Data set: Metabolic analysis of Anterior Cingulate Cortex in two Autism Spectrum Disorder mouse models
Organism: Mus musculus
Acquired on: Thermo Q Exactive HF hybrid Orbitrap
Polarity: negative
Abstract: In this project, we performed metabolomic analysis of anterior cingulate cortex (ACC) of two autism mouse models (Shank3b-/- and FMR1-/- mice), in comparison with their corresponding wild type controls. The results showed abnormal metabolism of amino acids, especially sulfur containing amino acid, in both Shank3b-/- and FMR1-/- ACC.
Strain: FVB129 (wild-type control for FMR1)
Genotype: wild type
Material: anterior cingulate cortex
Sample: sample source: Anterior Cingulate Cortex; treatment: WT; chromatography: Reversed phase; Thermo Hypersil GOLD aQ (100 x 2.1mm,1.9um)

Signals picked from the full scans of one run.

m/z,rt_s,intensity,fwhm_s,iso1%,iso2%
391.6988,607,1.0e5,4,32,-
236.0371,609,1.2e5,3,-,-
115.9162,609,1.2e5,2,-,-
149.0100,610,3.2e5,4,-,-
165.0414,610,5.4e5,5,-,-
235.9106,610,1.2e5,5,-,-
116.9056,610,1.5e5,2,-,-
115.9163,610,1.4e5,4,-,-
115.8992,611,2.6e5,9,-,-
129.0926,611,9.7e5,6,8,-
1203.5407,612,9.8e4,4,-,-
115.9435,614,2.5e5,2,-,-
115.9233,614,1.8e5,2,-,-
116.9516,614,1.6e5,8,-,-
115.9158,614,1.1e5,6,-,-
112.0520,616,2.5e5,479,-,-
115.9251,616,1.7e5,8,-,-
253.0511,617,1.5e5,5,-,-
115.9441,619,2.6e5,4,-,-
141.0926,619,1.5e5,16,-,-
115.9162,619,1.3e5,4,-,-
163.0770,619,1.4e5,6,-,-
115.8991,620,2.6e5,3,-,-
115.8980,621,2.7e5,3,-,-
221.1188,621,1.1e5,4,-,-
116.9066,621,1.6e5,13,-,-
235.9077,621,1.3e5,7,-,-
116.9525,621,1.6e5,2,-,-
236.0424,621,1.3e5,2,-,-
115.8995,622,2.1e5,2,-,-
236.0390,623,1.3e5,12,-,-
116.9333,624,1.2e5,13,-,-
235.9113,624,1.2e5,6,-,-
265.1122,624,1.1e5,4,-,-
1184.2193,625,1.3e5,4,29,-
1183.8863,625,1.3e5,4,53,-
235.9054,625,1.0e5,5,-,-
115.9440,626,2.6e5,7,-,-
819.0907,626,1.2e5,4,46,-
819.4253,627,1.3e5,3,-,-
115.8979,628,2.5e5,3,-,-
115.9162,628,1.3e5,8,-,-
115.9442,629,2.4e5,3,-,-
115.9167,629,1.3e5,10,-,-
223.0289,630,1.8e5,5,-,-
116.9525,630,1.5e5,3,-,-
369.2290,631,3.6e5,4,23,-
115.9431,631,2.7e5,4,11,-
115.9162,632,1.3e5,7,-,-
115.9240,633,1.9e5,2,-,-
301.1598,634,1.8e5,4,17,-
1285.8965,635,1.1e5,4,-,-
116.9068,636,1.6e5,3,-,-
115.8995,637,2.3e5,4,-,-
201.1501,641,2.0e5,4,-,-
243.1607,641,6.6e5,5,16,-
173.1188,644,3.4e5,4,12,-
116.9066,644,1.7e5,13,-,-
115.8995,645,2.4e5,8,-,-
236.0419,645,1.1e5,6,-,-
115.9428,647,2.5e5,3,-,-
116.9328,647,1.3e5,12,-,-
269.0461,647,1.3e5,5,-,-
295.1227,647,1.1e5,4,-,-
255.0703,648,1.9e5,4,-,-
115.9442,649,2.7e5,5,-,-
115.9161,650,1.4e5,8,-,-
236.0755,650,1.2e5,4,-,-
116.9508,651,1.5e5,4,-,-
223.0289,652,3.6e5,4,-,-
213.1502,653,2.0e5,10,-,-
185.1188,653,1.7e5,6,-,-
211.1345,653,1.2e5,5,-,-
259.1094,653,3.0e5,4,18,-
115.8980,653,2.7e5,5,-,-
293.0974,653,2.1e5,4,-,-
255.1607,654,1.3e5,22,-,-
115.9432,654,2.8e5,8,13,-
115.8999,654,1.8e5,4,-,-
116.9520,654,1.7e5,13,-,-
115.9172,655,1.3e5,11,-,-
235.9063,655,9.9e4,6,-,-
115.9241,656,2.7e5,2,-,-
202.0912,657,2.3e5,4,-,-
115.9443,658,2.6e5,2,-,-
116.9525,658,1.6e5,2,-,-
236.0969,658,1.4e5,4,-,-
115.8974,658,2.3e5,2,-,-
369.2291,660,8.8e5,4,23,-
177.0926,660,4.2e5,4,13,-
193.0875,660,1.1e5,6,-,-
115.8989,660,2.8e5,5,-,-
115.9431,662,2.8e5,5,-,-
115.9163,662,1.4e5,14,-,-
1154.3177,662,1.1e5,5,52,-
1155.0707,662,1.1e5,6,-,-
115.8996,662,2.2e5,2,-,-
1154.5695,662,1.8e5,4,-,-
116.9526,662,1.5e5,4,-,-
923.4541,662,1.2e5,4,-,-
115.9243,663,2.0e5,3,-,-
1154.8198,663,1.5e5,4,-,-
116.9069,663,1.7e5,5,-,-
349.2028,663,1.3e5,7,-,-
769.5441,663,1.0e5,5,-,-
325.2028,663,1.0e5,6,-,-
116.9333,663,1.1e5,10,-,-
367.2132,665,1.4e5,11,25,-
115.8981,665,3.0e5,2,11,-
116.9058,665,1.9e5,18,-,-
187.1344,665,1.5e5,3,-,-
116.9331,665,1.1e5,10,-,-
160.8987,665,1.1e5,24,-,-
115.9161,666,1.4e5,3,-,-
232.9351,667,1.3e5,167,-,-
222.0777,668,2.3e5,5,-,-
115.9164,668,1.5e5,10,-,-
619.2624,668,1.0e5,4,-,-
1371.3753,669,1.1e5,3,106,-
115.9444,671,2.8e5,7,-,-
116.9525,671,1.8e5,12,-,-
173.1188,671,1.3e5,11,-,-
353.2341,671,1.3e5,4,-,-
315.1755,672,3.0e5,4,17,-
299.0271,673,1.4e5,5,-,-
115.9165,674,1.3e5,7,-,-
212.0757,674,6.4e5,5,12,-
115.8996,675,2.7e5,2,-,-
116.9071,675,1.6e5,2,-,-
279.1279,675,1.0e5,7,-,-
369.2290,675,2.5e5,5,20,-
115.9269,676,1.3e5,2,-,-
116.9333,676,1.1e5,10,-,-
323.2347,676,1.6e5,5,-,-
341.1437,676,1.0e5,5,-,-
383.2561,677,1.7e5,5,-,-
115.9158,679,1.4e5,2,-,-
351.2185,681,5.4e5,4,22,-
315.1973,681,1.7e5,4,26,-
333.2080,681,1.9e5,4,25,-
283.1923,681,1.2e5,12,-,-
115.9431,682,2.9e5,6,14,-
116.9512,682,1.8e5,5,-,-
207.1396,682,1.3e5,5,-,-
257.1764,683,2.7e5,6,16,-
215.1658,683,3.3e5,4,14,-
115.8993,684,2.8e5,2,-,-
116.9070,684,1.6e5,3,-,-
116.9528,684,1.3e5,2,-,-
329.2343,684,3.1e5,5,-,-
1069.5301,684,1.9e5,6,-,-
1069.8640,684,1.8e5,6,-,-
1070.1979,684,1.3e5,6,-,-
231.8700,684,1.8e5,298,-,-
115.9160,684,1.4e5,4,-,-
116.9513,685,1.8e5,2,-,-
1069.1957,685,1.1e5,6,-,-
160.9722,685,1.0e5,13,-,-
116.9334,686,9.8e4,8,-,-
115.8982,688,3.1e5,5,-,-
256.1925,688,1.5e5,3,-,-
115.9162,688,1.4e5,6,-,-
705.2999,689,1.1e5,4,42,-
351.2186,690,1.1e6,4,22,-
315.1974,690,7.9e5,4,21,-
189.1290,690,1.9e5,3,-,-
333.2081,690,6.7e5,4,24,-
233.1189,690,3.6e5,4,17,-
271.2075,690,1.3e5,4,-,-
115.9434,691,3.0e5,5,-,-
116.9514,691,1.8e5,8,-,-
386.2558,691,1.2e5,11,-,-
388.2716,691,1.4e5,6,33,-
269.1765,691,1.1e5,7,-,-
241.0877,692,2.1e5,4,-,-
115.9167,692,1.3e5,9,-,-
227.1659,693,1.9e5,6,-,-
383.2448,693,1.1e5,4,-,-
202.8579,693,2.1e5,314,-,-
116.9332,693,1.4e5,7,-,-
269.0859,693,2.6e5,3,15,-
116.9527,695,1.5e5,8,-,-
241.1644,697,1.1e5,12,-,-
801.4093,697,9.8e4,2,-,-
187.1344,698,4.6e5,4,10,-
268.1925,698,2.2e5,4,-,-
240.1611,698,7.2e5,15,-,-
1403.2205,698,2.2e5,4,-,-
1402.9690,698,2.0e5,4,45,-
1122.5746,698,1.2e5,3,-,-
1403.7213,699,1.4e5,4,-,-
1122.1736,699,1.2e5,6,-,-
115.8994,700,3.0e5,3,-,-
1403.4705,700,2.0e5,5,-,-
299.0271,700,1.7e5,4,-,-
251.1658,700,3.0e5,4,17,-
287.2235,700,1.3e5,7,-,-
115.9439,701,3.1e5,12,-,-
116.9318,701,1.6e5,3,-,-
323.1542,702,1.3e5,5,-,-
199.1344,702,2.2e5,4,-,-
155.1082,702,1.6e5,5,-,-
160.9008,703,1.0e5,10,-,-
370.0703,703,2.4e5,4,51,-
241.1451,703,3.4e5,18,-,-
593.1317,704,2.1e5,3,36,-
329.1913,705,2.1e5,4,23,-
115.9163,705,1.6e5,11,-,-
305.0826,706,1.2e5,6,-,-
115.9167,706,1.6e5,10,-,-
339.2296,707,1.7e5,5,-,-
1203.6126,707,1.2e5,5,74,-
802.7404,707,9.9e4,3,-,-
160.9724,708,1.1e5,21,-,-
115.8991,708,3.2e5,5,-,-
251.0965,708,1.4e5,3,-,-
1204.1139,708,1.3e5,5,31,-
445.1881,709,3.1e5,5,28,-
116.9065,709,1.8e5,3,-,-
377.2012,710,4.0e5,13,-,-
318.7782,710,1.0e5,54,-,-
316.7798,711,8.5e5,63,-,-
115.8975,711,2.3e5,4,-,-
201.1501,712,2.0e5,4,-,-
115.9427,713,2.7e5,2,-,-
227.1659,713,1.1e5,16,-,-
351.2186,714,7.2e5,8,-,-
393.1021,714,2.4e5,4,38,-
352.2218,714,1.6e5,7,-,-
221.1554,715,1.0e6,4,17,-
220.1474,715,4.5e5,4,-,-
317.7799,715,3.1e5,58,-,-
343.8841,715,1.2e5,54,-,-
195.1395,716,5.1e5,3,12,-
239.1295,716,4.6e5,3,17,-
213.1502,716,1.7e5,5,-,-
115.9163,716,1.4e5,8,-,-
249.1502,716,1.4e5,4,-,-
115.8986,716,3.1e5,4,-,-
373.2028,717,1.0e5,5,-,-
271.1921,717,2.1e5,5,-,-
315.1973,717,1.9e5,3,-,-
333.2082,717,1.8e5,4,24,-
350.0528,717,1.1e5,49,-,-
260.8612,717,4.5e5,90,-,-
132.9006,717,1.6e5,141,-,-
100.9263,718,7.4e5,374,6,-
135.8952,718,3.5e5,264,-,-
115.9443,718,3.5e5,3,-,-
101.9245,718,2.3e5,177,-,-
116.9518,718,1.9e5,15,-,-
309.1714,718,1.4e5,4,-,-
261.8614,718,1.4e5,57,-,-
420.2516,718,5.1e5,4,25,-
259.8649,718,1.6e5,69,-,-
234.8205,718,1.5e5,72,-,-
203.9465,719,9.9e5,208,-,-
230.8700,719,7.4e5,321,-,-
506.1974,719,7.0e5,4,38,10
131.9448,719,4.6e5,17,-,-
115.8985,719,4.0e5,8,-,-
205.9428,719,2.8e5,153,-,-
119.9247,719,2.0e5,278,-,-
349.2027,719,6.0e5,5,25,-
218.8528,719,3.3e5,89,-,-
115.9160,719,1.7e5,10,-,-
314.7855,719,1.6e5,57,-,-
132.9430,719,1.4e5,14,-,-
229.1814,720,2.2e5,4,-,-
128.9502,720,1.6e5,23,-,-
274.8769,720,2.7e5,58,-,-
115.9428,720,3.6e5,4,-,-
115.9252,720,2.1e5,12,-,-
223.0194,720,1.6e5,95,-,-
299.7770,720,1.8e5,53,-,-
308.0414,720,1.8e5,71,-,-
331.1925,720,1.0e5,4,-,-
270.2081,721,3.9e5,3,16,-
202.9495,721,1.7e5,162,-,-
258.8652,721,1.4e5,89,-,-
344.8804,721,1.6e5,62,-,-
196.0265,721,1.9e5,55,-,-
279.1278,721,1.5e5,7,-,-
187.1344,721,1.5e5,10,-,-
327.2185,721,1.2e5,14,-,-
141.9290,722,8.7e5,335,-,-
377.2011,722,6.0e5,5,21,-
211.1345,722,1.2e5,5,-,-
242.8506,723,3.4e5,72,28,-
136.8921,723,9.7e5,277,-,-
198.8648,723,3.6e5,323,-,-
245.1763,723,2.1e5,5,-,-
197.0228,723,2.0e5,80,-,-
137.8924,723,1.3e5,99,-,-
278.9254,723,1.3e5,12,-,-
161.9360,724,1.0e6,553,12,-
111.2974,725,8.6e5,5,-,-
511.0884,725,7.3e5,4,41,-
485.0920,725,7.2e5,4,30,-
555.0954,725,4.6e5,4,37,-
585.0176,725,4.1e5,4,48,20
111.2999,725,3.8e5,4,-,-
611.0144,725,3.7e5,4,42,-
499.1773,725,3.7e5,4,32,-
265.1086,725,3.1e5,5,-,-
554.0987,725,2.7e5,4,-,-
498.1804,725,2.5e5,4,-,-
599.1030,725,2.5e5,4,53,-
283.1921,725,2.5e5,8,-,-
111.5484,725,2.2e5,4,-,-
421.1435,725,2.0e5,5,-,-
510.0921,725,1.7e5,4,-,-
598.1067,725,1.7e5,5,-,-
157.9451,725,1.3e5,166,-,-
587.1925,725,1.2e5,4,-,-
543.1848,725,1.2e5,3,-,-
375.2193,725,1.1e5,21,-,-
613.1184,725,1.1e5,4,-,-
111.5508,725,9.9e4,4,-,-
165.8378,725,9.8e4,16,-,-
201.8595,725,7.6e5,328,-,-
325.1488,725,4.6e5,10,16,-
115.9444,725,3.1e5,7,-,-
115.8994,725,2.9e5,4,-,-
562.1263,725,2.3e5,5,42,-
457.2051,725,1.8e5,5,-,-
586.1951,725,1.5e5,4,-,-
385.1664,725,1.2e5,4,-,-
245.1553,725,1.1e5,4,-,-
214.8599,726,5.8e5,93,-,-
242.9620,726,2.2e5,191,-,-
297.0479,726,3.0e5,5,18,-
332.0425,726,1.2e5,56,-,-
367.2131,726,1.1e5,6,-,-
241.1815,727,4.8e5,5,-,-
144.9238,727,1.1e5,125,-,-
249.1171,727,2.9e5,3,-,-
199.8515,728,4.3e5,146,-,-
289.0320,728,1.5e5,51,-,-
116.9331,728,1.5e5,13,-,-
543.2975,728,2.0e5,3,42,-
273.1504,728,1.1e5,3,-,-
333.0865,729,2.6e5,4,-,-
331.2498,729,2.5e5,4,24,-
334.0842,729,3.3e5,4,-,-
239.1270,729,2.6e5,3,-,-
235.1219,729,1.1e5,4,-,-
309.1715,729,5.0e5,4,19,-
223.1345,729,1.3e5,5,-,-
215.1657,730,1.6e5,4,-,-
115.9159,730,1.3e5,5,-,-
287.2235,730,8.1e5,4,21,-
353.2342,730,3.8e5,5,24,-
259.1920,731,1.1e5,3,-,-
283.1016,731,3.4e5,3,18,-
115.8992,731,2.9e5,3,-,-
116.9067,731,1.7e5,3,-,-
140.9310,731,1.7e5,297,-,-
351.2184,732,4.1e5,11,-,-
229.9430,732,9.2e5,257,-,-
224.0279,733,7.1e5,4,9,8
225.0259,733,5.8e5,4,-,-
240.0590,733,3.7e5,4,-,-
115.9432,733,3.3e5,6,-,-
241.0572,733,2.7e5,4,-,-
254.1769,733,9.9e4,16,-,-
169.1239,733,1.6e5,16,-,-
228.9465,734,2.8e5,130,-,-
115.9163,734,1.4e5,5,-,-
309.0379,734,1.2e5,41,-,-
211.1345,735,2.4e5,4,-,-
209.1188,735,1.5e5,7,-,-
160.9733,735,1.2e5,15,-,-
283.1923,735,1.4e5,5,-,-
227.1659,735,1.1e5,4,-,-
205.0872,735,1.1e5,8,-,-
377.2013,735,1.3e5,6,-,-
280.0622,736,9.8e4,4,-,-
323.1542,736,1.2e5,3,-,-
297.0480,737,2.9e5,4,-,-
162.9345,737,2.0e5,220,-,-
160.8989,737,1.0e5,11,-,-
307.1594,737,1.7e5,5,-,-
986.8688,738,1.5e5,2,-,-
160.9739,738,1.1e5,6,-,-
239.0342,738,1.1e5,72,-,-
445.1881,738,4.4e5,5,28,-
201.1500,738,1.3e5,3,-,-
279.0464,738,1.0e5,53,-,-
246.9508,738,1.0e5,80,-,-
1048.4879,739,1.7e5,4,-,-
353.2342,739,1.5e5,3,-,-
1122.2468,739,1.3e5,3,-,-
173.9552,739,3.9e5,34,-,-
116.9056,739,1.9e5,24,-,-
115.9172,739,1.7e5,6,-,-
203.0351,739,1.4e5,60,-,-
989.8635,740,6.5e5,4,-,-
275.0580,740,4.7e5,148,-,-
1125.7073,740,2.9e5,5,-,-
